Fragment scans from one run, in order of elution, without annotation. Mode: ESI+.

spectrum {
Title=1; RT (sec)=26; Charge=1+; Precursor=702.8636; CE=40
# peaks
mz:89.0606 | rel_int:7; mz:90.9775 | rel_int:100
mz:133.0871 | rel_int:3; mz:158.9645 | rel_int:45
mz:226.9520 | rel_int:69; mz:230.0132 | rel_int:3
mz:294.9403 | rel_int:7; mz:362.9263 | rel_int:38
mz:430.9132 | rel_int:11
}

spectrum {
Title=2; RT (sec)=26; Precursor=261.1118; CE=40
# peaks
mz:217.1053 | rel_int:47; mz:243.1016 | rel_int:100
}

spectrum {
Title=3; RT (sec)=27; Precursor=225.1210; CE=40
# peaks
mz:54.0851 | rel_int:2; mz:55.0641 | rel_int:2
mz:119.8533 | rel_int:2; mz:150.0643 | rel_int:3
mz:161.0824 | rel_int:2; mz:182.1159 | rel_int:2
mz:225.1226 | rel_int:100
}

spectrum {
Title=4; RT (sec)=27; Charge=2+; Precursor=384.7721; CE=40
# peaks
mz:58.0661 | rel_int:3; mz:62.0609 | rel_int:7
mz:81.0707 | rel_int:15; mz:84.0816 | rel_int:17
mz:102.0920 | rel_int:100; mz:103.0954 | rel_int:4
mz:123.1173 | rel_int:18; mz:128.1073 | rel_int:5
mz:145.0495 | rel_int:5; mz:202.1076 | rel_int:15
mz:284.1862 | rel_int:4; mz:384.7726 | rel_int:70
mz:585.3752 | rel_int:7
}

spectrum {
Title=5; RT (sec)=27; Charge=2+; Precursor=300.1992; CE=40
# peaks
mz:58.0660 | rel_int:11; mz:62.0610 | rel_int:11
mz:70.0660 | rel_int:33; mz:81.0707 | rel_int:34
mz:84.0816 | rel_int:22; mz:89.0603 | rel_int:16
mz:99.0448 | rel_int:21; mz:102.0920 | rel_int:100
mz:106.0659 | rel_int:10; mz:115.0394 | rel_int:11
mz:123.1172 | rel_int:49; mz:145.0495 | rel_int:16
mz:159.0656 | rel_int:20; mz:169.1337 | rel_int:10
mz:193.1388 | rel_int:72; mz:202.1077 | rel_int:31
mz:216.1233 | rel_int:34; mz:250.1547 | rel_int:10
mz:283.1748 | rel_int:12; mz:300.1992 | rel_int:72
mz:302.1965 | rel_int:12; mz:416.2290 | rel_int:8
}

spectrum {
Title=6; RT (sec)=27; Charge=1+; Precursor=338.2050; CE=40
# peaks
mz:84.5538 | rel_int:1; mz:301.7759 | rel_int:1
mz:338.2052 | rel_int:100
}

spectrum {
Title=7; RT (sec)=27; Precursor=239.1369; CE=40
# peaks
mz:89.0605 | rel_int:100; mz:133.0862 | rel_int:41
mz:151.0971 | rel_int:4; mz:177.1127 | rel_int:4
mz:239.1371 | rel_int:50
}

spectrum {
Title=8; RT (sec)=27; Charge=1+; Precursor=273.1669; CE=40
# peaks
mz:90.9774 | rel_int:3; mz:273.1674 | rel_int:100
}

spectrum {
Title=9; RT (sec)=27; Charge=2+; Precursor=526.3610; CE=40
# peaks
mz:81.0707 | rel_int:14; mz:84.0816 | rel_int:28
mz:102.0920 | rel_int:100; mz:123.1175 | rel_int:15
mz:128.1070 | rel_int:6; mz:145.0502 | rel_int:9
mz:184.1705 | rel_int:4; mz:202.1078 | rel_int:19
mz:284.1870 | rel_int:4; mz:375.7662 | rel_int:6
mz:526.3624 | rel_int:76; mz:868.5604 | rel_int:6
}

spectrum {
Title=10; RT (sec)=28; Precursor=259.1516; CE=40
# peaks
mz:86.0973 | rel_int:88; mz:101.0412 | rel_int:3
mz:146.1178 | rel_int:29; mz:259.1523 | rel_int:100
}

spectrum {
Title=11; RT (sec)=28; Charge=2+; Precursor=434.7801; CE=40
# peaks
mz:62.0611 | rel_int:5; mz:67.0552 | rel_int:4
mz:81.0708 | rel_int:27; mz:84.0817 | rel_int:31
mz:88.1130 | rel_int:4; mz:95.0865 | rel_int:4
mz:99.0448 | rel_int:4; mz:102.0921 | rel_int:79
mz:102.1288 | rel_int:3; mz:123.1173 | rel_int:30
mz:128.1076 | rel_int:6; mz:145.0500 | rel_int:20
mz:184.1345 | rel_int:3; mz:202.1077 | rel_int:45
mz:284.1866 | rel_int:7; mz:285.1825 | rel_int:4
mz:334.7283 | rel_int:28; mz:335.2307 | rel_int:6
mz:434.7809 | rel_int:100; mz:485.2848 | rel_int:4
mz:585.3758 | rel_int:4; mz:685.3875 | rel_int:4
}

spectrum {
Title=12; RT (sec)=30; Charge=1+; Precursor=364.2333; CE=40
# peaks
mz:57.0711 | rel_int:30; mz:73.0293 | rel_int:42
mz:74.0971 | rel_int:35; mz:85.0656 | rel_int:38
mz:95.0859 | rel_int:56; mz:97.0655 | rel_int:100
mz:98.8530 | rel_int:39; mz:99.0447 | rel_int:86
mz:101.0604 | rel_int:35; mz:102.0923 | rel_int:55
mz:102.1284 | rel_int:30; mz:111.0447 | rel_int:39
mz:113.0606 | rel_int:64; mz:115.0758 | rel_int:62
mz:120.0811 | rel_int:67; mz:123.0808 | rel_int:88
mz:146.1175 | rel_int:36; mz:147.0480 | rel_int:31
mz:201.1329 | rel_int:36; mz:283.3062 | rel_int:33
mz:301.8018 | rel_int:79; mz:364.2309 | rel_int:67
}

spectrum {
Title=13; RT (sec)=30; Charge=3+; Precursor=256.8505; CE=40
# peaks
mz:57.0710 | rel_int:8; mz:62.0611 | rel_int:12
mz:67.0552 | rel_int:11; mz:81.0708 | rel_int:29
mz:84.0816 | rel_int:16; mz:85.0657 | rel_int:8
mz:95.0863 | rel_int:11; mz:102.0921 | rel_int:100
mz:123.1173 | rel_int:52; mz:143.0951 | rel_int:5
mz:145.0504 | rel_int:13; mz:164.6107 | rel_int:7
mz:193.1392 | rel_int:34; mz:193.6421 | rel_int:5
mz:202.1083 | rel_int:24; mz:240.1969 | rel_int:7
mz:256.8519 | rel_int:11; mz:293.1912 | rel_int:6
mz:301.8013 | rel_int:4; mz:302.1965 | rel_int:35
mz:345.2401 | rel_int:12; mz:346.2462 | rel_int:3
}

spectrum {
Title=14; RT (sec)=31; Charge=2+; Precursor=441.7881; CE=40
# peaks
mz:62.0610 | rel_int:8; mz:67.0551 | rel_int:5
mz:81.0707 | rel_int:31; mz:84.0816 | rel_int:35
mz:95.0862 | rel_int:4; mz:99.0447 | rel_int:11
mz:102.0920 | rel_int:96; mz:115.0395 | rel_int:8
mz:123.1173 | rel_int:34; mz:128.1074 | rel_int:6
mz:145.0498 | rel_int:11; mz:159.0655 | rel_int:15
mz:202.1077 | rel_int:26; mz:216.1234 | rel_int:28
mz:234.1783 | rel_int:3; mz:284.1865 | rel_int:6
mz:285.1822 | rel_int:5; mz:334.7281 | rel_int:23
mz:335.2301 | rel_int:6; mz:441.7887 | rel_int:100
mz:585.3749 | rel_int:6; mz:699.4077 | rel_int:4
}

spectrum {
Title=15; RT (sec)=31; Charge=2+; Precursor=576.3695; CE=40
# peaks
mz:81.0707 | rel_int:15; mz:84.0816 | rel_int:33
mz:95.0865 | rel_int:2; mz:99.0446 | rel_int:5
mz:101.0242 | rel_int:4; mz:102.0920 | rel_int:53
mz:123.1173 | rel_int:19; mz:128.1071 | rel_int:2
mz:145.0497 | rel_int:16; mz:166.1601 | rel_int:3
mz:184.1705 | rel_int:3; mz:202.1077 | rel_int:33
mz:228.1240 | rel_int:2; mz:284.1858 | rel_int:7
mz:285.1819 | rel_int:6; mz:324.2173 | rel_int:2
mz:375.7667 | rel_int:4; mz:425.7729 | rel_int:4
mz:476.3176 | rel_int:6; mz:485.2888 | rel_int:2
mz:576.3709 | rel_int:100; mz:968.5688 | rel_int:2
}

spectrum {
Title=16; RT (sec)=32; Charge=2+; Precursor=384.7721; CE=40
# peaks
mz:57.0709 | rel_int:5; mz:58.0661 | rel_int:6
mz:59.0502 | rel_int:7; mz:62.0609 | rel_int:6
mz:67.0553 | rel_int:5; mz:81.0708 | rel_int:30
mz:84.0817 | rel_int:30; mz:102.0921 | rel_int:100
mz:123.0423 | rel_int:6; mz:123.1173 | rel_int:32
mz:143.0950 | rel_int:5; mz:145.0499 | rel_int:21
mz:184.1341 | rel_int:4; mz:193.1388 | rel_int:13
mz:202.1079 | rel_int:40; mz:284.1866 | rel_int:8
mz:301.8011 | rel_int:7; mz:317.8809 | rel_int:16
mz:318.2155 | rel_int:7; mz:334.7285 | rel_int:5
mz:384.7736 | rel_int:60; mz:585.3785 | rel_int:5
}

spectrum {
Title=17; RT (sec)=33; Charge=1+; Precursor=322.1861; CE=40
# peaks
mz:55.0553 | rel_int:93; mz:57.0345 | rel_int:100
mz:65.0510 | rel_int:39; mz:67.0551 | rel_int:48
mz:69.0346 | rel_int:46; mz:70.0787 | rel_int:43
mz:81.0709 | rel_int:43; mz:99.0451 | rel_int:53
mz:113.0605 | rel_int:45; mz:203.0916 | rel_int:46
mz:217.8466 | rel_int:38; mz:301.8018 | rel_int:56
mz:305.2590 | rel_int:76; mz:318.0236 | rel_int:35
}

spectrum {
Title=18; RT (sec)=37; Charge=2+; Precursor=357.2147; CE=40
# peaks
mz:58.0662 | rel_int:10; mz:67.0552 | rel_int:6
mz:81.0708 | rel_int:46; mz:84.0817 | rel_int:33
mz:87.0450 | rel_int:6; mz:95.0866 | rel_int:8
mz:99.0448 | rel_int:56; mz:102.0921 | rel_int:23
mz:114.5660 | rel_int:9; mz:115.0395 | rel_int:29
mz:123.1174 | rel_int:54; mz:143.0946 | rel_int:33
mz:145.0497 | rel_int:17; mz:159.0656 | rel_int:61
mz:202.1079 | rel_int:33; mz:216.1235 | rel_int:100
mz:250.1548 | rel_int:74; mz:250.6565 | rel_int:15
mz:301.7925 | rel_int:11; mz:357.2152 | rel_int:75
mz:416.2300 | rel_int:21; mz:459.2721 | rel_int:7
}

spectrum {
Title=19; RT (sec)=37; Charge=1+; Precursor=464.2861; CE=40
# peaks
mz:95.9235 | rel_int:45; mz:97.0655 | rel_int:57
mz:99.0451 | rel_int:42; mz:102.1286 | rel_int:91
mz:123.0804 | rel_int:47; mz:133.0653 | rel_int:51
mz:235.0068 | rel_int:57; mz:301.7940 | rel_int:100
}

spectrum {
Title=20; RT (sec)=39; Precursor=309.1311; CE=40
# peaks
mz:57.0346 | rel_int:17; mz:58.0378 | rel_int:8
mz:59.0502 | rel_int:23; mz:102.8816 | rel_int:5
mz:123.0814 | rel_int:7; mz:309.1311 | rel_int:100
}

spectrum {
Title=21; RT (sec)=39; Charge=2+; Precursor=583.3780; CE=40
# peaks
mz:81.0707 | rel_int:36; mz:84.0815 | rel_int:62
mz:89.6055 | rel_int:7; mz:99.0450 | rel_int:14
mz:102.0921 | rel_int:100; mz:123.1170 | rel_int:41
mz:145.0502 | rel_int:12; mz:149.0481 | rel_int:7
mz:159.0663 | rel_int:21; mz:202.1084 | rel_int:35
mz:216.1240 | rel_int:26; mz:284.1849 | rel_int:11
mz:293.0451 | rel_int:7; mz:301.7852 | rel_int:10
mz:476.3052 | rel_int:7; mz:583.3803 | rel_int:95
mz:773.2985 | rel_int:9; mz:982.5844 | rel_int:11
mz:1043.8586 | rel_int:7
}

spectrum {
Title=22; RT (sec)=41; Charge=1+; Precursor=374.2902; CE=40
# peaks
mz:83.0867 | rel_int:64; mz:90.9775 | rel_int:64
mz:109.1013 | rel_int:63; mz:119.0859 | rel_int:87
mz:123.1174 | rel_int:70; mz:301.7791 | rel_int:100
mz:365.6591 | rel_int:75
}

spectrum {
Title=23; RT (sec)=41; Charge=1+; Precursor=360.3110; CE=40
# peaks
mz:211.1299 | rel_int:72; mz:241.2367 | rel_int:100
mz:301.7758 | rel_int:82; mz:301.8100 | rel_int:69
mz:308.3817 | rel_int:70
}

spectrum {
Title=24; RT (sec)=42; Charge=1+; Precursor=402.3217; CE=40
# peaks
mz:63.9190 | rel_int:30; mz:74.0974 | rel_int:52
mz:95.0863 | rel_int:44; mz:123.0821 | rel_int:37
mz:224.0540 | rel_int:34; mz:301.8020 | rel_int:100
}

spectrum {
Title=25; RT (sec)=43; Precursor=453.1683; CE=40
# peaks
mz:55.9274 | rel_int:55; mz:102.1282 | rel_int:56
mz:154.9293 | rel_int:56; mz:209.9120 | rel_int:57
mz:301.7818 | rel_int:100
}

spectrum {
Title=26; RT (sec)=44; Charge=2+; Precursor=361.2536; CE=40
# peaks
mz:52.7076 | rel_int:5; mz:57.0710 | rel_int:7
mz:62.0610 | rel_int:11; mz:81.0709 | rel_int:27
mz:84.0817 | rel_int:16; mz:102.0922 | rel_int:83
mz:109.1021 | rel_int:5; mz:123.1175 | rel_int:25
mz:149.7392 | rel_int:5; mz:195.1383 | rel_int:11
mz:200.0559 | rel_int:5; mz:298.2026 | rel_int:7
mz:301.8015 | rel_int:6; mz:302.1975 | rel_int:16
mz:338.2334 | rel_int:36; mz:339.2353 | rel_int:8
mz:343.1413 | rel_int:6; mz:361.2539 | rel_int:100
mz:605.3852 | rel_int:6; mz:650.0752 | rel_int:6
mz:661.5374 | rel_int:5; mz:693.9731 | rel_int:6
}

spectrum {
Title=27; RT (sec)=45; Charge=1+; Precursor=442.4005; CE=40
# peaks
mz:60.0818 | rel_int:7; mz:102.1284 | rel_int:100
}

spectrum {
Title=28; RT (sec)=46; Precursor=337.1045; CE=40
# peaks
mz:69.0708 | rel_int:3; mz:121.8642 | rel_int:4
mz:270.3404 | rel_int:5; mz:337.1054 | rel_int:100
}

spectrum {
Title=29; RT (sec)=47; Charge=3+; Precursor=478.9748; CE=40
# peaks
mz:102.0922 | rel_int:72; mz:123.1174 | rel_int:33
mz:192.4930 | rel_int:34; mz:202.1083 | rel_int:47
mz:239.8015 | rel_int:35; mz:248.8582 | rel_int:36
mz:288.7516 | rel_int:31; mz:301.7876 | rel_int:45
mz:478.9753 | rel_int:100
}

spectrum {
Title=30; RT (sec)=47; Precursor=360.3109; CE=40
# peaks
mz:52.8069 | rel_int:73; mz:52.8928 | rel_int:65
mz:54.3427 | rel_int:62; mz:58.6998 | rel_int:73
mz:86.6650 | rel_int:69; mz:111.8046 | rel_int:63
mz:112.3672 | rel_int:80; mz:250.5129 | rel_int:70
mz:283.3982 | rel_int:70; mz:301.7978 | rel_int:100
mz:314.5629 | rel_int:77
}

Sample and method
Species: Homo sapiens
Mass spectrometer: Thermo Q Exactive HF hybrid Orbitrap
Time: 4 days
Material: A549 cells
Strain: A549
Treatment: mock infection (DMEM only)
Title: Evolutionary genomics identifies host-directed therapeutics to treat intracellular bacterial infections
